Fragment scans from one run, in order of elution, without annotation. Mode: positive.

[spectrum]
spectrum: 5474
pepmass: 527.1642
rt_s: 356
[191.0464, 58] [359.1032, 100] [381.0895, 16]
[527.1602, 23]

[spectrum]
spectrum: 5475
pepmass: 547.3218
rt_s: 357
[70.0666, 2] [89.0658, 2] [165.9397, 1]
[181.8115, 1] [191.0502, 8] [193.0446, 1]
[209.1544, 1] [225.1161, 1] [228.0906, 2]
[229.1743, 1] [237.1441, 2] [249.1278, 1]
[252.8169, 1] [266.1636, 1] [268.0516, 1]
[269.1688, 2] [283.1997, 2] [284.0328, 1]
[294.1640, 3] [311.2018, 4] [316.9076, 1]
[330.1911, 1] [354.2408, 2] [359.1139, 5]
[376.2135, 2] [381.0977, 2] [382.2372, 2]
[400.2519, 4] [403.2180, 1] [434.1811, 1]
[512.2786, 2] [527.1376, 3] [528.1707, 2]
[530.2980, 4] [545.6375, 2] [547.3196, 100]

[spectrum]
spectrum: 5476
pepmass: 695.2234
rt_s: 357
[191.0444, 5] [359.1006, 20] [381.0758, 3]
[527.1635, 100] [547.3196, 7] [549.1393, 14]
[695.2196, 18]

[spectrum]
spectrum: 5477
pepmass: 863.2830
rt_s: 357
[191.0464, 5] [359.1032, 9] [381.0895, 3]
[527.1635, 100] [549.1492, 12] [695.2196, 39]
[695.3641, 3] [717.2015, 50] [863.2833, 92]

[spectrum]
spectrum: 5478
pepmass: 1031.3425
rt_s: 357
[57.0022, 7] [181.9100, 4] [191.0386, 4]
[207.0014, 4] [211.9911, 4] [222.1068, 4]
[245.1576, 4] [270.3228, 4] [297.9605, 4]
[301.0323, 4] [306.1402, 4] [321.1624, 4]
[331.7379, 4] [340.1790, 4] [359.0899, 4]
[391.4471, 4] [404.0934, 4] [409.0325, 4]
[482.2560, 4] [527.1699, 14] [557.5959, 4]
[609.4427, 7] [669.9991, 4] [673.4120, 4]
[695.2307, 18] [711.2036, 4] [713.1725, 4]
[717.1940, 18] [730.7084, 4] [732.4797, 4]
[748.1420, 4] [753.4098, 4] [863.2792, 30]
[863.4568, 7] [885.2567, 24] [1031.3278, 100]

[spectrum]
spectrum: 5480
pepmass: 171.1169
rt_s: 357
[40.0277, 4] [42.0423, 4] [43.0221, 4]
[44.0551, 4] [45.0353, 8] [55.0572, 8]
[56.0523, 29] [57.0542, 16] [57.9045, 4]
[58.0671, 4] [62.9361, 4] [67.0448, 8]
[68.0497, 12] [69.0539, 12] [70.0654, 4]
[81.0464, 16] [82.0540, 12] [83.0641, 55]
[84.0649, 57] [84.9058, 4] [85.0807, 16]
[87.0481, 12] [94.0421, 4] [95.0630, 20]
[96.0672, 55] [97.0754, 91] [98.0833, 47]
[99.0670, 12] [109.0829, 8] [110.0833, 50]
[111.0690, 12] [112.0413, 8] [124.0935, 16]
[125.0959, 100] [126.0787, 8] [171.1191, 8]

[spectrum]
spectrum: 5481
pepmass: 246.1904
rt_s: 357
[55.0603, 7] [56.9661, 3] [67.0575, 3]
[70.0689, 17] [71.0713, 3] [72.0831, 41]
[82.0540, 3] [83.0743, 3] [84.0829, 100]
[85.0289, 3] [96.0714, 3] [97.0782, 7]
[98.1028, 7] [100.0514, 3] [104.0849, 3]
[108.0447, 3] [119.0484, 3] [125.0928, 10]
[126.0566, 3] [129.1075, 10] [130.0914, 24]
[136.0424, 3] [141.0344, 3] [147.1153, 7]
[165.7985, 3] [167.1312, 3] [170.8177, 3]
[171.8313, 3] [174.0583, 3] [182.9826, 3]
[197.1530, 3] [219.1842, 3] [221.0858, 3]
[225.7893, 3] [228.2243, 3] [243.9949, 3]

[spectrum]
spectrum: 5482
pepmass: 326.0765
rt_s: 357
[59.0501, 67] [72.0831, 100] [76.0131, 33]
[84.0468, 33] [97.9942, 33] [106.0353, 33]
[118.9764, 33] [129.1043, 33] [130.0914, 67]
[134.9724, 33] [138.8300, 33] [143.8202, 33]
[151.1034, 67] [168.0536, 33] [172.8017, 33]
[173.9193, 33] [184.1154, 33] [190.9842, 33]
[193.1930, 33] [204.7711, 33] [207.0136, 100]
[207.7604, 33] [211.0060, 33] [215.0262, 33]
[215.9215, 33] [223.9747, 33] [226.7448, 33]
[228.1012, 33] [235.8214, 29] [258.1316, 33]
[264.0287, 33] [282.0562, 67] [283.1831, 33]
[299.2112, 33] [304.6813, 33] [313.2107, 33]

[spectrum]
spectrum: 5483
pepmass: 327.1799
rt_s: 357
[70.0654, 100] [70.9410, 8] [71.0748, 8]
[78.9760, 8] [98.9873, 69] [116.0741, 92]
[117.8813, 8] [121.0363, 15] [122.0993, 8]
[127.0954, 15] [135.9702, 8] [141.9940, 8]
[150.0635, 8] [153.0723, 8] [154.1330, 8]
[155.0907, 23] [167.0422, 23] [173.1011, 23]
[179.0459, 8] [184.0735, 8] [196.0515, 8]
[208.0116, 8] [212.1139, 15] [218.8306, 8]
[223.0943, 15] [225.1161, 8] [230.1199, 8]
[244.8452, 8] [246.9565, 8] [263.7137, 8]
[264.2869, 8] [267.0356, 8] [270.8175, 8]
[274.0814, 8] [282.0302, 8] [292.1116, 15]

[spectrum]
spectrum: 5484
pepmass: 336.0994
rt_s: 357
[58.9972, 8] [74.9338, 8] [76.0254, 100]
[84.0468, 53] [98.9915, 8] [109.0301, 8]
[112.0428, 23] [129.0580, 8] [130.0546, 16]
[140.0381, 8] [142.0342, 8] [142.9250, 8]
[148.1672, 8] [155.0819, 8] [157.0659, 8]
[158.0502, 31] [162.0255, 39] [170.0582, 8]
[173.0974, 16] [177.1928, 8] [179.0535, 16]
[187.0638, 16] [190.1190, 8] [191.0502, 8]
[202.9832, 8] [214.1492, 8] [215.0550, 8]
[221.1109, 8] [233.0692, 16] [243.0497, 8]
[250.2248, 8] [261.9639, 16] [279.7972, 16]
[284.0091, 8] [286.0353, 8] [321.0818, 8]

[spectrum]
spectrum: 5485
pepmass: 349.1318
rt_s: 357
[42.0341, 9] [56.0513, 5] [76.0241, 14]
[80.0474, 5] [84.0443, 47] [91.0597, 5]
[116.0226, 9] [119.0929, 9] [126.0550, 5]
[127.0526, 5] [129.0149, 5] [130.0530, 64]
[135.9375, 5] [136.0702, 9] [137.0721, 5]
[140.0398, 5] [142.0359, 65] [144.0141, 18]
[145.0650, 9] [147.0897, 14] [153.0740, 9]
[153.8540, 5] [154.0510, 14] [159.0040, 5]
[162.0255, 18] [169.0389, 5] [170.0252, 23]
[171.0823, 100] [179.0535, 9] [199.0599, 18]
[203.0553, 9] [245.0740, 14] [252.1046, 18]
[255.0564, 9] [291.0749, 14] [292.0948, 9]

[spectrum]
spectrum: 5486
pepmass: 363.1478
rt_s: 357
[56.0502, 100] [84.0443, 56] [85.0561, 19]
[85.9397, 19] [89.0990, 19] [93.0011, 19]
[100.0753, 38] [113.0716, 19] [120.9683, 38]
[122.1008, 19] [130.0963, 38] [142.0342, 38]
[162.0201, 19] [167.0894, 19] [170.0288, 38]
[171.0915, 19] [183.0643, 19] [185.0988, 38]
[187.0946, 19] [196.0299, 19] [198.0539, 19]
[199.0599, 38] [199.1848, 19] [205.0347, 19]
[225.0023, 19] [226.0449, 19] [227.0602, 38]
[236.1107, 19] [239.0589, 19] [252.1001, 19]
[252.8192, 19] [254.1774, 19] [258.7529, 38]
[266.1224, 38] [349.1700, 38] [363.1466, 38]

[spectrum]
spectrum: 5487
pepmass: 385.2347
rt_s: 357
[70.0689, 2] [88.0224, 28] [116.0725, 3]
[134.0304, 100] [136.0653, 100] [148.0475, 3]
[158.0997, 2] [175.1243, 2] [250.0803, 4]
[385.2352, 3]

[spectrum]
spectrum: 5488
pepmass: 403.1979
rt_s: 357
[47.9178, 14] [62.0451, 14] [84.0481, 28]
[88.0250, 42] [127.8952, 14] [130.0546, 28]
[134.0304, 100] [136.0686, 42] [143.0813, 14]
[147.0539, 14] [156.0811, 28] [156.9884, 14]
[159.0908, 28] [161.0252, 14] [162.0344, 14]
[167.9990, 14] [171.0805, 28] [175.1428, 14]
[177.0675, 14] [185.0950, 14] [191.0405, 28]
[199.7724, 14] [208.9877, 14] [209.1137, 14]
[214.9128, 14] [230.8902, 14] [233.9927, 14]
[236.0049, 14] [245.1312, 14] [248.0841, 14]
[250.0159, 14] [255.1440, 14] [280.0394, 14]
[281.1199, 28] [283.0081, 14] [290.1836, 14]

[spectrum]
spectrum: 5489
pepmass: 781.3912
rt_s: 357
[156.0863, 50] [182.2096, 50] [186.1980, 50]
[193.1246, 50] [200.2195, 50] [209.0466, 50]
[229.7832, 50] [241.0862, 100] [267.1550, 50]
[288.2023, 50] [288.8206, 50] [297.2017, 50]
[313.0516, 50] [341.8088, 50] [359.1112, 50]
[366.7872, 50] [368.1369, 50] [372.3717, 50]
[375.0695, 50] [386.9058, 50] [388.1342, 50]
[403.2660, 50] [501.2375, 100] [542.8507, 50]
[543.1160, 50] [546.4191, 50] [559.1069, 50]
[570.5396, 100] [571.7991, 50] [597.1541, 50]
[613.1398, 50] [614.3200, 100] [635.0433, 50]
[636.3011, 50] [715.3773, 100] [781.3848, 100]

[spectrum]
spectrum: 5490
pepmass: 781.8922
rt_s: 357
[53.0374, 50] [155.9565, 50] [157.1698, 50]
[185.0166, 50] [188.1167, 50] [191.0483, 50]
[191.8280, 50] [197.1511, 50] [207.0237, 100]
[214.1183, 50] [231.0824, 50] [235.0408, 50]
[241.0971, 50] [245.2236, 50] [281.7824, 50]
[293.0635, 50] [293.7183, 50] [308.3425, 50]
[382.2069, 50] [388.1425, 100] [409.2514, 50]
[467.9966, 50] [500.7971, 50] [501.2501, 100]
[502.2480, 100] [526.5183, 50] [527.1796, 50]
[528.1772, 50] [531.4540, 50] [536.9207, 50]
[564.4197, 50] [565.1144, 50] [568.8524, 50]
[606.0197, 50] [615.3201, 100] [689.1964, 100]

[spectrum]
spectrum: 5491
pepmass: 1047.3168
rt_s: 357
[59.9792, 9] [67.0092, 9] [82.9002, 9]
[149.8811, 9] [175.0610, 9] [191.0444, 9]
[294.2532, 9] [325.3011, 9] [402.1379, 9]
[406.2829, 9] [416.8575, 9] [439.8484, 9]
[449.1490, 9] [460.4237, 9] [527.1570, 18]
[537.1943, 9] [574.0698, 9] [587.3759, 9]
[659.3867, 9] [693.1867, 9] [695.2455, 9]
[703.1087, 9] [711.2073, 27] [782.4144, 18]
[788.2709, 9] [828.1291, 9] [847.8191, 9]
[863.2957, 18] [865.0474, 9] [879.2791, 18]
[886.1267, 9] [900.1884, 9] [901.2555, 18]
[927.1755, 9] [942.1963, 9] [1047.3256, 100]

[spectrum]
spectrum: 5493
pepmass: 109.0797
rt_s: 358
[41.0387, 50] [42.0132, 43] [45.0683, 50]
[45.9090, 43] [46.9817, 43] [47.9062, 43]
[49.0609, 43] [49.9289, 43] [54.0359, 43]
[56.0060, 43] [58.9648, 43] [59.9531, 50]
[60.9617, 43] [63.0376, 43] [63.8896, 43]
[66.0383, 100] [67.0449, 100] [68.0068, 43]
[70.0313, 43] [73.0949, 43] [74.9642, 43]
[78.0433, 43] [79.0834, 43] [82.0439, 50]
[83.9425, 43] [84.9317, 43] [87.0730, 43]
[89.8740, 43] [91.0329, 43] [92.0548, 43]
[94.8945, 43] [100.0050, 43] [100.9404, 43]
[101.9766, 43] [103.0580, 43] [105.1458, 43]

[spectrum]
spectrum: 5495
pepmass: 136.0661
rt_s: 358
[41.0387, 6] [41.9777, 3] [42.9493, 3]
[44.0169, 3] [55.0312, 6] [55.9251, 3]
[56.0513, 16] [57.0362, 3] [58.9659, 3]
[65.0145, 9] [67.0345, 3] [67.8956, 3]
[69.0376, 3] [69.8926, 3] [70.0301, 3]
[70.9434, 3] [71.0665, 3] [75.0312, 3]
[76.0033, 3] [77.0471, 6] [82.0451, 6]
[84.0456, 54] [85.0341, 3] [91.0570, 6]
[92.0265, 28] [94.0422, 13] [95.0685, 3]
[97.0824, 3] [105.8661, 3] [106.0296, 3]
[106.9040, 3] [108.8600, 3] [109.0565, 6]
[111.9446, 3] [119.0362, 100] [136.0670, 48]

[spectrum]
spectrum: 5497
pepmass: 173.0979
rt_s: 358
[56.0513, 11] [84.0469, 100]

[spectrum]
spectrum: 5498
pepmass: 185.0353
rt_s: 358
[42.0451, 29] [44.0290, 29] [45.0249, 33]
[45.9938, 29] [50.9811, 29] [56.9651, 100]
[58.9799, 33] [65.9687, 33] [67.9813, 33]
[70.0678, 33] [71.0772, 33] [72.9592, 33]
[84.0005, 67] [87.1058, 100] [96.0204, 33]
[97.0644, 33] [97.9942, 100] [98.9859, 67]
[99.9741, 33] [102.0149, 33] [102.9724, 100]
[105.1112, 33] [111.0069, 33] [120.0396, 29]
[121.9984, 29] [124.0121, 100] [125.0032, 100]
[126.0030, 67] [126.9243, 29] [130.0658, 33]
[131.1065, 29] [132.8486, 29] [136.1408, 29]
[138.0875, 29] [139.0238, 33] [142.0242, 29]

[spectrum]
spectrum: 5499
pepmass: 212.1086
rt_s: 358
[45.0353, 100] [68.0520, 50] [68.8987, 50]
[84.0829, 50] [89.0658, 50] [95.0657, 50]
[97.9929, 100] [98.9929, 100] [105.0464, 50]
[110.0037, 50] [122.0620, 50] [139.1249, 43]
[140.0248, 50] [141.8300, 43] [144.9551, 43]
[147.8748, 43] [148.1228, 43] [151.0637, 43]
[154.2011, 43] [154.9682, 43] [156.0688, 43]
[157.0800, 43] [158.0114, 43] [158.8268, 43]
[158.9455, 43] [160.0566, 43] [162.0273, 43]
[164.1559, 43] [165.9741, 43] [166.1045, 43]
[167.0876, 100] [173.0161, 43] [190.1248, 43]
[191.2368, 43] [195.0983, 50] [195.8293, 50]

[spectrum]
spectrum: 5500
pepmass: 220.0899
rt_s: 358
[56.0534, 4] [59.0479, 4] [74.0943, 7]
[76.9053, 4] [84.0443, 100] [85.0276, 4]
[97.0062, 4] [98.9775, 4] [101.0308, 4]
[102.0632, 7] [112.0428, 4] [114.0585, 7]
[128.0748, 4] [130.0562, 18] [134.0776, 4]
[140.0182, 4] [141.1313, 4] [146.0740, 3]
[147.0693, 7] [147.9774, 3] [148.9295, 3]
[149.8708, 3] [151.0845, 3] [153.9290, 3]
[156.0109, 3] [157.0747, 3] [158.1121, 3]
[163.1634, 3] [164.1343, 3] [167.0840, 3]
[167.9881, 3] [170.0050, 3] [172.2092, 3]
[173.9898, 4] [177.1461, 4] [178.0057, 4]

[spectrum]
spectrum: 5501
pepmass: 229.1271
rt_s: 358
[58.0661, 2] [60.0827, 5] [68.0497, 5]
[70.0666, 100] [82.0184, 5] [83.0462, 5]
[84.0456, 7] [86.0610, 7] [93.0512, 2]
[98.9761, 2] [105.9963, 2] [114.0645, 2]
[122.0496, 2] [124.0779, 5] [130.0354, 2]
[132.0689, 7] [142.0862, 7] [151.0879, 2]
[166.0357, 5] [183.0796, 2] [197.9729, 2]

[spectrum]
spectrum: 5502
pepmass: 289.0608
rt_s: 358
[70.0654, 14] [72.0664, 7] [76.0425, 7]
[84.0842, 7] [102.0916, 7] [112.0249, 14]
[116.0196, 7] [129.1075, 7] [130.0530, 7]
[131.0614, 7] [140.0232, 27] [144.0985, 7]
[151.0948, 7] [158.0290, 14] [160.0761, 14]
[166.0411, 7] [168.0172, 7] [171.0621, 7]
[173.0346, 7] [182.0864, 6] [184.9555, 6]
[185.8357, 6] [186.0273, 100] [189.9485, 7]
[190.1694, 7] [190.8367, 6] [191.0561, 14]
[197.0426, 7] [205.1676, 7] [214.0176, 7]
[215.0551, 14] [221.1172, 7] [223.0797, 7]
[229.1084, 7] [243.0498, 21] [265.9711, 7]

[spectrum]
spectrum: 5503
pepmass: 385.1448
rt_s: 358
[88.0224, 30] [97.0311, 4] [134.0304, 90]
[136.0653, 100] [250.0804, 3]

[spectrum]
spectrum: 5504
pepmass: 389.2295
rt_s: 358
[70.0654, 22] [74.0617, 29] [85.0859, 14]
[88.0238, 22] [112.0904, 22] [115.0875, 14]
[116.0711, 22] [129.0596, 22] [133.1046, 14]
[134.0337, 67] [136.0637, 52] [144.0833, 29]
[147.0795, 14] [158.0979, 29] [169.1047, 22]
[171.0787, 7] [173.0697, 7] [175.1280, 66]
[176.0349, 7] [182.1016, 14] [184.1155, 7]
[187.0831, 7] [189.9756, 14] [197.1333, 14]
[198.0975, 7] [201.0935, 14] [215.1251, 22]
[229.1404, 29] [233.9863, 14] [235.9985, 14]
[259.1487, 36] [345.1976, 14] [347.2006, 14]
[354.1959, 14] [371.2336, 14] [389.2342, 100]

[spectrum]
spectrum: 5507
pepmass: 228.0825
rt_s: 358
[56.0481, 33] [74.0254, 33] [82.0515, 33]
[84.0842, 100] [85.0665, 33] [94.0285, 33]
[96.0438, 33] [98.0638, 33] [100.0823, 33]
[110.0642, 33] [111.0617, 33] [127.0891, 67]
[158.1686, 29] [159.0093, 29] [159.9517, 29]
[160.8880, 29] [164.0911, 29] [165.2073, 29]
[165.8202, 29] [166.1081, 33] [167.8333, 29]
[167.9771, 29] [168.1156, 29] [169.1486, 29]
[169.9537, 29] [170.1168, 29] [170.9225, 29]
[171.2000, 29] [172.0728, 29] [173.0697, 29]
[178.1332, 29] [178.8016, 29] [180.0403, 33]
[182.0674, 33] [188.8866, 67] [196.9104, 33]

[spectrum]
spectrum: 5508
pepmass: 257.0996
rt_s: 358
[44.0495, 3] [85.0769, 100] [98.9859, 2]
[103.0894, 10] [110.0745, 2] [125.0016, 24]
[166.0302, 2]

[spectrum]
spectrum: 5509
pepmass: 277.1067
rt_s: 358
[56.0523, 9] [58.9950, 9] [70.0690, 5]
[71.0594, 5] [71.9531, 14] [74.0605, 9]
[76.0217, 9] [85.0756, 14] [86.0610, 9]
[98.0583, 5] [99.0572, 100] [101.0760, 5]
[102.0575, 5] [110.0775, 5] [116.0166, 5]
[120.0057, 5] [125.0064, 19] [131.0630, 5]
[136.0473, 5] [140.0165, 9] [142.0544, 5]
[148.0680, 5] [149.0221, 5] [150.0188, 9]
[157.0553, 9] [158.0149, 5] [163.0235, 5]
[166.1806, 5] [179.0497, 5] [181.0789, 4]
[183.1594, 4] [192.1591, 5] [197.0367, 5]
[215.0571, 5] [226.0893, 5] [270.7251, 5]

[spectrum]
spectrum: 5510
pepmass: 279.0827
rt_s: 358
[57.0723, 9] [85.0795, 2] [149.0272, 100]
[201.0557, 19]

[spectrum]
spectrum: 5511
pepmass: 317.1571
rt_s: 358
[43.0534, 8] [60.0435, 8] [70.0666, 100]
[84.0868, 8] [85.0807, 8] [91.0584, 8]
[105.0680, 8] [111.0365, 8] [117.0725, 8]
[119.0899, 23] [121.0301, 8] [124.0121, 8]
[124.9985, 8] [127.0922, 23] [143.0578, 8]
[145.0617, 15] [147.0846, 43] [149.0289, 54]
[154.0354, 8] [155.0819, 8] [156.0284, 8]
[172.1041, 8] [185.0319, 15] [186.0906, 8]
[187.1119, 15] [188.0821, 8] [194.0045, 8]
[201.0557, 23] [202.0852, 8] [210.1454, 8]
[221.0796, 8] [227.0709, 8] [228.0694, 8]
[229.8237, 8] [230.1626, 8] [291.2164, 15]

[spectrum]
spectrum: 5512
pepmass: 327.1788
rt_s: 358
[70.0666, 40] [84.1061, 7] [96.0893, 7]
[98.9845, 100] [116.0726, 41] [121.0363, 13]
[127.0938, 13] [140.1130, 7] [152.0360, 7]
[155.0889, 13] [167.0477, 7] [172.0543, 7]
[173.1030, 13] [174.9941, 7] [179.0497, 7]
[182.0542, 7] [184.1250, 7] [185.0300, 7]
[188.0512, 7] [197.0525, 13] [200.0406, 7]
[204.1121, 7] [207.0156, 7] [209.0060, 7]
[210.2411, 6] [212.1098, 13] [213.1344, 13]
[220.8414, 7] [228.0949, 7] [230.1200, 13]
[250.1048, 7] [251.2953, 7] [267.0356, 7]
[267.1804, 7] [274.1024, 13] [283.0531, 7]

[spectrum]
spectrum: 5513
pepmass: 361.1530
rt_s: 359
[70.0690, 67] [77.0372, 33] [85.0872, 33]
[86.1027, 67] [98.9845, 67] [118.0157, 33]
[130.0514, 33] [138.0925, 33] [151.0326, 33]
[166.0483, 33] [178.0451, 33] [181.0827, 33]
[183.0834, 33] [186.0887, 33] [187.0946, 33]
[191.0483, 67] [192.0520, 33] [193.0055, 33]
[201.1254, 67] [201.8895, 33] [206.0603, 67]
[214.0567, 33] [235.0883, 100] [239.0633, 33]
[240.0704, 33] [242.0779, 33] [252.1047, 33]
[253.0919, 33] [257.1030, 33] [265.3275, 33]
[267.0012, 67] [270.1080, 33] [285.0166, 67]
[286.0924, 67] [315.1538, 67] [316.1276, 67]

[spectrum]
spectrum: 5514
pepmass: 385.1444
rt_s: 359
[88.0224, 25] [97.0325, 2] [99.0474, 3]
[134.0320, 79] [136.0653, 100] [250.0781, 4]

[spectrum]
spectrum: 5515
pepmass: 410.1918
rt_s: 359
[46.9374, 3] [73.8997, 3] [74.0641, 7]
[84.0610, 3] [88.0224, 7] [97.0339, 3]
[102.0561, 3] [115.0829, 3] [116.0635, 3]
[119.0362, 7] [120.0642, 3] [126.0566, 39]
[126.9861, 3] [134.0304, 33] [136.0653, 100]
[138.0611, 7] [144.0681, 16] [160.1704, 3]
[161.1162, 3] [166.8479, 3] [168.0682, 3]
[177.0376, 3] [186.0849, 7] [189.0972, 3]
[204.0960, 7] [207.1087, 7] [247.0117, 3]
[250.0781, 3] [253.1366, 3] [257.3104, 3]
[264.0516, 3] [275.8782, 3] [291.0773, 7]
[312.0628, 16] [330.0686, 13] [385.2380, 7]

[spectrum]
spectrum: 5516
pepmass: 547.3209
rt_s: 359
[127.0922, 2] [153.1088, 1] [186.0810, 1]
[191.0464, 1] [192.0072, 1] [200.0466, 1]
[207.0197, 1] [212.1528, 1] [217.9169, 1]
[225.0846, 1] [237.1441, 2] [255.3079, 1]
[266.1568, 1] [294.1713, 3] [296.1391, 1]
[298.2178, 1] [301.1055, 1] [306.9449, 1]
[311.1945, 3] [337.2177, 1] [341.2012, 1]
[347.2137, 1] [354.2488, 2] [365.1903, 2]
[379.1004, 1] [382.2345, 2] [384.0556, 1]
[386.9197, 1] [389.3812, 1] [393.2399, 1]
[394.6876, 1] [400.2408, 2] [401.0172, 1]
[511.3058, 2] [530.3014, 2] [547.3132, 100]

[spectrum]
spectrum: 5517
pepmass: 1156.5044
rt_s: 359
[141.9271, 5] [157.0430, 5] [224.1220, 5]
[229.1786, 5] [294.1641, 5] [362.0602, 10]
[365.1795, 5] [367.0080, 5] [367.9617, 5]
[377.6543, 5] [379.0785, 5] [382.2372, 16]
[406.9858, 5] [407.4963, 5] [416.0459, 5]
[433.2593, 5] [446.3359, 5] [495.0709, 5]
[525.1391, 5] [527.1539, 10] [547.3165, 100]
[732.1072, 5] [781.1925, 10] [787.8607, 5]
[863.2876, 5] [863.7213, 5] [887.9686, 5]
[890.1098, 5] [899.1895, 5] [943.3270, 5]
[955.5864, 5] [993.5080, 5] [1004.3370, 5]
[1010.2917, 5] [1011.2523, 5] [1156.4939, 43]

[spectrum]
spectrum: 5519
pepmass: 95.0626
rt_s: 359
[40.9884, 21] [42.0369, 21] [43.9461, 25]
[44.9995, 25] [46.9731, 21] [54.0391, 50]
[55.0729, 21] [57.9463, 21] [61.0485, 21]
[62.8983, 21] [66.0498, 21] [68.0544, 75]
[71.0749, 21] [71.9699, 21] [74.0291, 21]
[74.9765, 21] [77.0410, 21] [78.0359, 25]
[78.9798, 21] [88.0449, 21] [88.9042, 21]
[91.8635, 21] [92.8820, 21] [95.0644, 100]

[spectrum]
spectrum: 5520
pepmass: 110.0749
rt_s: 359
[43.0424, 3] [45.0646, 4] [46.0368, 3]
[49.0619, 8] [54.0349, 15] [56.0503, 100]
[66.0361, 17] [67.0403, 3] [68.0498, 3]
[69.0481, 4] [73.0613, 3] [74.0690, 2]
[81.0465, 24] [82.0541, 33] [83.0629, 80]
[93.0459, 38] [110.0761, 16]

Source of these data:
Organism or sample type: Homo sapiens
Acquired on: ABI Sciex 6600 TripleTOF
This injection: strain: MCF-7; genotype: wild type; material: breast cancer cells; sample source: MCF-7 cell; chromatography: Reversed phase; ACQUITY UPLC BEH Amide (100 x 2.1mm,1.7um); treatment: Wild-type
Dataset: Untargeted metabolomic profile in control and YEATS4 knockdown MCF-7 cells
